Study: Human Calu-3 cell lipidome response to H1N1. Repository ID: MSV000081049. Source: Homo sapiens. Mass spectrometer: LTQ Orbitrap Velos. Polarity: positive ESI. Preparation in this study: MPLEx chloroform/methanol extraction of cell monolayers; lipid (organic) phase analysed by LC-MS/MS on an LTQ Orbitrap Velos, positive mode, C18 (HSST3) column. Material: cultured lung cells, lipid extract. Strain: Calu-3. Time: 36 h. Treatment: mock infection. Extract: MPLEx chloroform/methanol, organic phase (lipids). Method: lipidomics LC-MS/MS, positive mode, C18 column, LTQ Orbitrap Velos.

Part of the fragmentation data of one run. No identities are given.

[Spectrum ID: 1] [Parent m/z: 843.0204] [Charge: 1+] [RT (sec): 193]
# MZ  height
679.009  1000
761.070  542
515.091  115
783.282  69
745.221  52
433.145  49
596.926  45
END

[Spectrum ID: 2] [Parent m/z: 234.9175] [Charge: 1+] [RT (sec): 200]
# MZ  height
136.940  1000
94.930  52
96.928  43
END

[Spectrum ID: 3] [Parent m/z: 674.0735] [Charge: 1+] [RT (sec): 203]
# MZ  height
277.012  1000
323.019  929
369.005  280
222.936  215
279.027  170
322.986  126
249.017  126
295.022  121
219.978  121
162.993  117
305.973  115
324.007  104
251.032  98
192.966  80
235.985  70
266.991  54
370.013  52
245.059  48
END

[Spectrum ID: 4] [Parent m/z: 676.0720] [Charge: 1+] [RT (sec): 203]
# MZ  height
279.010  1000
325.018  935
371.003  295
277.012  271
323.019  237
224.934  223
281.026  163
251.015  132
324.987  128
164.991  124
307.971  122
326.006  120
221.976  116
297.021  114
194.965  90
253.030  83
237.983  71
245.059  64
END

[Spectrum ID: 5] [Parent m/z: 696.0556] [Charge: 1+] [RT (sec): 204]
# MZ  height
390.987  1000
244.918  319
284.068  131
346.997  83
345.989  79
267.041  69
422.959  62
257.019  60
230.962  58
269.019  55
303.955  53
303.007  52
257.967  48
345.008  47
344.973  45
261.944  44
270.027  43
125.069  43
END

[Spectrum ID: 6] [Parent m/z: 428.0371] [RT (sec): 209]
# MZ  height
135.981  1000
348.020  449
369.029  55
269.185  42
END

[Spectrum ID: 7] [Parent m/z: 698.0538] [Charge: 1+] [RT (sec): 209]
# MZ  height
392.985  1000
246.915  418
390.987  161
284.067  145
348.995  105
347.987  94
244.917  86
267.041  79
232.960  71
259.965  69
347.003  69
424.956  65
305.005  63
271.017  62
259.017  60
303.008  54
391.989  54
305.953  53
END

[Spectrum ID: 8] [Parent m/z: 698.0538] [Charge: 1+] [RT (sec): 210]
# MZ  height
392.918  1000
390.936  267
391.931  141
680.108  76
424.877  47
611.049  42
END

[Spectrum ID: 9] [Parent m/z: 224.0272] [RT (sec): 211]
# MZ  height
224.027  1000
164.953  478
165.054  70
END

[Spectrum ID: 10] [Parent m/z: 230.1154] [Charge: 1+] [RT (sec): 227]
# MZ  height
212.118  1000
141.994  805
197.990  331
213.152  287
141.121  165
187.068  55
127.101  54
146.959  49
188.105  49
185.029  45
END

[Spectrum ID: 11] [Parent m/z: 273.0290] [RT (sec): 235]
# MZ  height
160.959  1000
178.977  164
147.014  59
255.074  55
202.113  43
END

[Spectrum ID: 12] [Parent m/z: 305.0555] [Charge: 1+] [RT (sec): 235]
# MZ  height
195.041  1000
305.055  688
245.072  634
179.047  465
127.015  414
117.010  330
273.028  277
149.036  242
147.020  202
165.031  166
163.052  153
201.046  147
193.062  132
219.057  101
209.057  91
243.018  89
227.068  65
111.021  64
END

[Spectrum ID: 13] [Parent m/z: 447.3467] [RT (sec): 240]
# MZ  height
289.106  1000
141.078  549
430.043  458
307.188  452
403.067  385
429.116  320
387.995  257
431.179  237
362.125  209
363.240  153
415.144  108
250.975  105
383.201  105
242.018  104
318.941  103
370.137  91
346.194  90
409.107  89
END

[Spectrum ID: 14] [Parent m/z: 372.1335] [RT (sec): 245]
# MZ  height
354.080  1000
260.127  835
356.083  678
259.193  415
355.181  379
328.101  355
198.192  342
129.063  332
242.187  275
197.094  255
340.331  229
147.130  146
302.122  135
241.186  121
272.119  90
258.249  82
130.106  81
269.180  80
END

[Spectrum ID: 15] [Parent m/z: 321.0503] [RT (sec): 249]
# MZ  height
195.041  1000
321.049  432
165.031  122
127.015  75
160.096  43
END

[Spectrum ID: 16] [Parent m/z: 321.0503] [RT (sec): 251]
# MZ  height
194.955  1000
303.117  840
208.954  129
304.211  99
210.942  84
275.201  74
289.084  70
257.209  60
285.289  55
261.160  44
259.057  44
160.046  41
277.205  41
END

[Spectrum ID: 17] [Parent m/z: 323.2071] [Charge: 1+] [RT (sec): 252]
# MZ  height
305.154  1000
189.083  817
247.155  576
265.083  554
131.047  392
207.164  312
113.046  252
306.062  125
210.927  96
279.081  90
291.202  79
277.129  78
117.136  70
253.043  60
251.175  51
259.215  51
221.989  51
260.063  44
END

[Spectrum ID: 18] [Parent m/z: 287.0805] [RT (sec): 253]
# MZ  height
177.041  1000
269.080  908
258.977  250
227.025  167
241.124  105
243.101  80
228.036  78
225.036  66
255.071  60
END

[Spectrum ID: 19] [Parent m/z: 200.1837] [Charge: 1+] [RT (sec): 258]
# MZ  height
183.099  1000
168.127  542
182.077  412
165.148  393
140.133  219
197.164  195
95.073  122
171.030  119
157.857  90
156.160  88
155.035  83
154.111  81
142.090  69
113.024  68
111.128  57
88.045  55
129.037  51
140.862  41
END

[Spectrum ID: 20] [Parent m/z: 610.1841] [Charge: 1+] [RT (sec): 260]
# MZ  height
285.009  1000
355.069  712
221.084  586
149.045  546
299.061  445
281.051  336
400.985  267
239.095  242
344.976  179
267.000  164
418.995  131
167.055  86
225.042  72
326.965  66
415.036  63
END

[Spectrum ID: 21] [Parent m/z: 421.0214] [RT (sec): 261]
# MZ  height
161.036  1000
421.023  615
179.047  193
362.973  181
206.055  181
217.998  62
380.983  57
260.993  50
END

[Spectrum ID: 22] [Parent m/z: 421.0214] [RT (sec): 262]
# MZ  height
365.072  1000
403.211  328
362.040  122
161.057  111
206.056  95
377.160  83
333.165  77
404.302  66
363.078  57
275.031  54
402.405  53
321.136  45
361.191  43
END

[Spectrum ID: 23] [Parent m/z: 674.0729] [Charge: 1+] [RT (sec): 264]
# MZ  height
277.012  1000
323.019  952
369.005  281
222.936  229
279.027  168
219.977  139
249.017  132
305.973  124
322.986  120
162.993  117
295.022  112
324.007  107
251.032  89
192.967  88
235.985  64
245.059  58
306.981  57
370.013  55
END

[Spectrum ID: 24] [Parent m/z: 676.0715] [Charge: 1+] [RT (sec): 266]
# MZ  height
279.009  1000
325.017  919
371.002  276
277.011  251
224.934  238
323.019  198
281.025  178
324.986  134
307.971  133
251.015  125
297.020  113
221.975  106
164.991  106
326.005  98
253.030  85
194.964  82
372.010  64
237.983  57
END

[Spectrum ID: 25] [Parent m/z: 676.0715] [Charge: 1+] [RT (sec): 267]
# MZ  height
370.995  1000
368.989  130
324.968  130
370.009  70
326.009  57
371.991  51
547.069  44
657.841  43
END

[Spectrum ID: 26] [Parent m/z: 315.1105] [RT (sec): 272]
# MZ  height
297.176  1000
282.898  494
117.105  417
269.112  344
298.251  332
255.137  289
187.201  242
241.145  220
198.807  217
270.913  196
225.984  181
233.232  158
230.136  155
252.995  130
287.096  124
240.043  121
227.174  117
257.168  116
END

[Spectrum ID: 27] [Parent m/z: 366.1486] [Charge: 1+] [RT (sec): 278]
# MZ  height
219.030  1000
158.997  396
347.967  338
349.291  323
237.084  295
147.079  178
306.218  168
331.222  164
334.268  132
148.055  100
278.142  100
208.125  98
220.008  95
303.901  71
322.182  69
291.064  64
320.979  64
307.117  57
END

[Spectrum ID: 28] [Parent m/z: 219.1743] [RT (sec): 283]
# MZ  height
201.130  1000
159.165  750
145.003  657
173.085  359
191.195  274
202.107  220
177.146  205
178.015  197
187.027  186
160.992  172
203.125  166
189.193  133
107.085  81
149.978  77
163.083  69
113.103  67
129.104  64
183.137  46
END

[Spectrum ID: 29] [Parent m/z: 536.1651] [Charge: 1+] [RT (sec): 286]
# MZ  height
299.061  1000
281.050  866
149.045  659
415.035  407
344.976  269
359.028  163
221.084  119
167.055  105
341.017  104
223.063  87
326.965  69
147.065  49
239.094  41
END

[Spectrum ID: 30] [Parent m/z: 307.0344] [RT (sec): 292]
# MZ  height
181.017  1000
289.157  975
222.006  479
271.138  475
275.171  399
261.078  376
243.967  278
265.930  245
245.001  229
247.224  203
246.197  171
263.074  166
231.087  143
151.124  133
249.094  118
191.058  109
279.147  105
290.195  103
END
